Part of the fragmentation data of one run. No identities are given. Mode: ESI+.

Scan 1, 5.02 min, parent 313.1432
-----
91.0551|87
149.0216|100
205.0825|21
205.0932|9
313.1405|51
-----

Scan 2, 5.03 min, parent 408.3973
-----
57.0734|2
71.0884|3
113.1331|2
121.0281|1
149.0227|100
167.0330|13
261.1501|2
279.1587|10
357.7515|4
391.2824|47
-----

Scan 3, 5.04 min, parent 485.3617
-----
59.0629|4
394.2058|2
485.3683|100
-----

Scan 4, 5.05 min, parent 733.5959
-----
184.0731|29
657.5312|1
675.5414|100
733.5917|15
-----

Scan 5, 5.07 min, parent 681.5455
-----
280.2681|1
468.4726|2
474.4677|2
492.4844|1
498.4831|13
509.1867|3
565.2548|2
621.3091|14
622.4758|32
681.5516|100
-----

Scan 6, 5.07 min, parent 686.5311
-----
146.9829|3
184.0736|42
413.2586|3
467.3692|2
474.4642|7
514.4611|24
638.4489|49
645.3088|2
675.5437|100
676.5504|8
-----

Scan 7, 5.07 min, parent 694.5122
-----
88.1135|1
474.4648|11
492.4581|1
492.4853|7
579.5356|36
628.3810|1
654.4210|4
664.9540|2
664.9870|9
694.5141|100
-----

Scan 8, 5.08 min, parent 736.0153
-----
514.4564|26
638.4546|15
676.5318|13
677.5361|24
697.5029|18
697.5209|29
698.5248|40
705.9939|25
706.0138|29
736.0230|100
-----

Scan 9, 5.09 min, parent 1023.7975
-----
184.0665|13
518.4841|31
519.4905|49
519.5139|12
537.5067|25
675.5153|14
675.5483|34
697.5245|100
698.5131|12
1005.6656|91
-----

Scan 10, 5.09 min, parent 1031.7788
-----
621.3097|2
621.3273|3
641.4227|5
694.5096|12
695.0380|2
697.5276|16
698.5249|17
698.5513|2
978.6932|8
1031.7820|100
-----

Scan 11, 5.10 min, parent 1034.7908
-----
413.2581|12
414.2660|9
638.4588|28
643.2724|9
643.3276|11
644.2967|33
697.5233|100
698.5494|8
974.5206|8
1034.7834|65
-----

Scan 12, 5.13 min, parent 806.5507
-----
184.0734|17
550.3457|2
660.4534|2
661.4661|30
689.4637|2
690.4701|3
706.4650|2
724.5425|2
760.5457|2
806.5539|100
-----

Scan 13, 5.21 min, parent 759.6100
-----
184.0731|26
683.5459|1
701.5581|100
759.6074|18
-----

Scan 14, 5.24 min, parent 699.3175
-----
184.0772|37
540.4968|7
595.1801|31
639.1746|40
640.4774|56
654.4732|16
682.3917|100
-----

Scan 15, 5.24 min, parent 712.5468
-----
184.0727|36
500.4847|4
518.4871|4
540.4761|22
664.4688|36
665.4691|4
695.5079|13
701.5576|100
702.5446|4
702.5662|4
-----

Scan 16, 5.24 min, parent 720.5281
-----
100.1129|1
184.0744|6
461.7833|2
500.4812|6
518.4944|10
621.3459|15
654.4178|2
691.0023|7
691.5004|2
720.5309|100
-----

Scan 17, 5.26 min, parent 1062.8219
-----
184.0718|15
664.4679|17
699.5308|14
701.5549|75
701.5862|11
702.5354|9
702.5695|8
723.5349|97
724.5518|31
1062.8152|100
-----

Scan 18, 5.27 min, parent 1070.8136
-----
621.3465|6
665.4403|1
679.3978|2
680.3582|7
680.3832|2
680.4104|3
720.5310|3
723.5314|10
724.5518|5
1070.8030|100
-----

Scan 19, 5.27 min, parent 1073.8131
-----
540.4709|2
643.3190|1
664.4641|21
665.4669|4
707.5648|1
723.5408|100
724.5440|10
725.5408|1
1073.8082|53
-----

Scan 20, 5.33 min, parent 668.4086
-----
159.0807|10
215.1414|7
253.1233|10
539.2414|4
539.2591|9
595.3162|45
622.3354|4
623.3524|20
651.3810|100
668.4084|33
-----

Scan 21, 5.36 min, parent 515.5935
-----
59.0624|1
88.1173|7
125.1051|1
515.5974|100
-----

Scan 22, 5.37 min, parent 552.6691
-----
59.0636|15
88.1154|11
499.4336|5
499.4667|7
517.4626|8
517.4873|14
517.5151|9
534.4993|7
535.4885|13
552.6768|100
-----

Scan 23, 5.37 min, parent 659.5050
-----
262.2529|5
280.2686|3
500.4815|25
518.4936|61
598.4681|9
599.4510|6
641.4910|6
641.5109|9
657.4032|4
659.5125|100
-----

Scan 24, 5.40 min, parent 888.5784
-----
184.0708|4
605.4152|5
645.4263|5
812.5994|3
828.4513|3
828.4897|3
830.5608|16
857.4802|3
858.5114|3
888.5811|100
-----

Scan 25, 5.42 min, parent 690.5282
-----
86.0982|1
125.0006|4
184.0735|100
185.0767|24
672.5481|6
688.3584|2
-----

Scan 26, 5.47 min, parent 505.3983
-----
59.0632|43
219.1781|3
371.3133|10
505.4012|100
-----

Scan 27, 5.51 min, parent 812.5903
-----
184.0731|13
569.4646|1
627.5198|2
752.5131|3
754.5364|100
-----

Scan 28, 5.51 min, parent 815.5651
-----
184.0731|16
219.1743|56
233.1865|26
732.5446|11
752.5193|11
756.4587|9
756.5525|10
757.5319|13
757.5561|20
815.5632|100
-----

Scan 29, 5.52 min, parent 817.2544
-----
59.0629|2
179.1059|4
184.0721|9
219.1746|7
688.3853|2
730.5359|100
752.5262|2
800.5062|4
800.5396|6
817.2570|15
-----

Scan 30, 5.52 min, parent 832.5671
-----
184.0728|16
550.3494|3
607.4193|4
636.4177|2
647.4974|3
687.4814|10
730.5439|2
731.5425|9
774.5598|4
832.5692|100
-----

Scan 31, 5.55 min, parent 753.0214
-----
146.9825|19
184.0706|13
465.2310|6
547.4720|24
548.4662|9
569.4531|88
570.4565|43
693.4445|100
694.4448|58
753.0233|20
-----

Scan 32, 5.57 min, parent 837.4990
-----
569.4571|5
601.5270|2
652.5365|2
693.4465|13
752.5176|59
777.4724|3
779.5278|4
779.5519|2
793.5044|2
837.4977|100
-----

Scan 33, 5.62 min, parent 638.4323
-----
88.1127|7
223.0483|5
271.1990|2
279.1140|4
335.1712|5
453.1195|6
509.1800|20
565.2426|15
621.3070|100
638.4288|27
-----

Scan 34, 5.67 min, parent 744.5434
-----
184.0746|18
310.3102|16
580.4917|2
603.4913|4
685.4609|3
710.5804|6
725.5695|5
726.4822|2
726.5355|4
744.5540|100
-----

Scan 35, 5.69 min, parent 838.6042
-----
184.0734|11
578.5230|1
780.5530|100
838.6006|22
-----

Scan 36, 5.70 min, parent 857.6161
-----
184.0722|25
476.3115|3
578.5101|6
579.5327|7
580.5222|10
756.5561|100
757.5550|22
778.5229|3
799.5651|5
813.5139|6
-----

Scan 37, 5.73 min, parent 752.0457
-----
184.0735|32
573.4926|7
595.4666|11
666.4802|31
703.5764|8
705.5709|9
706.5703|9
725.5493|100
726.5662|8
752.0376|16
-----

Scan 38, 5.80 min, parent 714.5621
-----
184.0728|33
502.4915|1
520.5091|2
542.4879|20
573.4826|52
666.4800|36
667.4851|2
685.5535|1
703.5704|100
704.5737|11
-----

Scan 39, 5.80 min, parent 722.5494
-----
184.0731|2
462.7968|1
502.4963|8
520.5074|8
652.4268|1
682.4209|1
682.4539|2
693.0072|7
720.2292|1
722.5430|100
-----

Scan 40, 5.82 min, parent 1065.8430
-----
184.0750|17
542.5261|3
666.4844|16
703.5696|100
703.6139|3
704.5773|7
725.5508|61
726.5584|7
782.5720|3
1065.8372|38
-----

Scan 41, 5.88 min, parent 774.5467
-----
184.0730|25
583.4644|5
715.4955|6
744.5568|36
745.4890|11
756.5513|24
757.5615|4
766.5098|6
766.5374|34
774.5543|100
-----

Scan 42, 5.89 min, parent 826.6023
-----
184.0728|13
436.3453|1
609.5159|1
643.4644|1
643.5352|1
767.5096|1
768.5504|30
782.5783|2
808.5903|2
826.5912|100
-----

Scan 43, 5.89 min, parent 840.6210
-----
184.0733|14
757.5565|2
782.5660|100
840.6122|33
-----

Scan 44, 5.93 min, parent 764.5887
-----
184.0729|13
337.2740|8
623.5009|100
706.5328|8
-----

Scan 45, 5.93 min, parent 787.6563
-----
184.0733|31
185.0755|1
646.4890|2
728.4674|2
729.5858|100
-----

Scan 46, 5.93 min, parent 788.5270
-----
184.0727|33
185.0742|4
339.2852|2
361.2700|3
603.5311|76
605.5078|2
605.5226|2
647.4937|68
729.5917|8
730.5894|100
-----

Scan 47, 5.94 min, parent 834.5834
-----
184.0729|16
185.0760|2
207.9969|2
627.5309|1
649.5135|3
689.4951|15
733.5540|1
776.5792|2
788.5777|1
834.5827|100
-----

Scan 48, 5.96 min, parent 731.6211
-----
86.0976|1
124.9995|3
184.0732|100
185.0764|37
186.0777|15
713.5831|6
729.2609|2
-----

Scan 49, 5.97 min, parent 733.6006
-----
86.0979|3
124.9998|8
166.0620|2
184.0724|100
185.0752|44
497.3405|2
550.4906|2
731.2157|8
-----

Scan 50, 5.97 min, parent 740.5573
-----
184.0735|13
263.2370|1
557.5057|3
599.5028|55
681.5011|4
725.5546|2
726.5611|1
727.5668|1
729.5922|1
740.5516|100
-----

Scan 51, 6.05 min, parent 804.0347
-----
184.0730|78
185.0782|8
599.5142|2
621.4821|9
745.4693|11
782.5641|87
783.5716|100
783.6276|4
784.5754|46
785.5779|2
-----

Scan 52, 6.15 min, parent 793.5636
-----
184.0723|100
185.0747|5
621.4775|10
624.5113|7
745.4858|10
782.5643|77
783.5699|16
784.5688|9
785.5743|12
786.5706|4
-----

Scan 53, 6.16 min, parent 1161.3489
-----
184.0723|10
758.5605|59
759.5679|12
780.5524|11
781.5471|10
782.5637|100
783.5712|13
804.5419|7
805.5488|7
806.5573|3
-----

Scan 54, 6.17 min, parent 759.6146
-----
86.0980|5
125.0000|11
184.0723|100
184.8558|3
184.9616|5
185.0748|40
496.3366|3
497.3409|4
576.5053|2
757.1465|15
-----

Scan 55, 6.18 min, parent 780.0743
-----
146.9799|3
184.0725|46
185.0767|6
575.4993|6
597.4829|24
721.4744|33
758.5630|68
759.5687|100
760.5726|52
761.5750|2
-----

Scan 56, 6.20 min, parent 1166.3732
-----
184.0730|7
758.5653|100
759.5676|12
782.5617|58
783.5658|6
808.5803|1
809.5767|1
-----

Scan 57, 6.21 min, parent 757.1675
-----
184.0729|100
185.0789|19
186.0720|4
496.3311|2
576.4904|2
-----

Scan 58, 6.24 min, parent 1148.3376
-----
184.0717|7
597.4818|6
721.4676|6
758.5651|80
759.5705|8
778.0645|1
780.5447|100
781.5601|6
808.5739|3
1148.3331|26
-----

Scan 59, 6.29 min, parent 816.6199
-----
184.0733|22
631.5573|3
758.5679|100
808.5812|8
-----

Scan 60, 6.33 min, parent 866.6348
-----
184.0727|11
606.5490|3
783.5746|1
808.5820|100
866.6309|26
-----

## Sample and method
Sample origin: Homo sapiens
This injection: method: reversed-phase LC-MS, positive mode, QTOF; clinical group: scleroderma, high risk, borderline pulmonary pressures; treatment: peak exercise; material: plasma
Data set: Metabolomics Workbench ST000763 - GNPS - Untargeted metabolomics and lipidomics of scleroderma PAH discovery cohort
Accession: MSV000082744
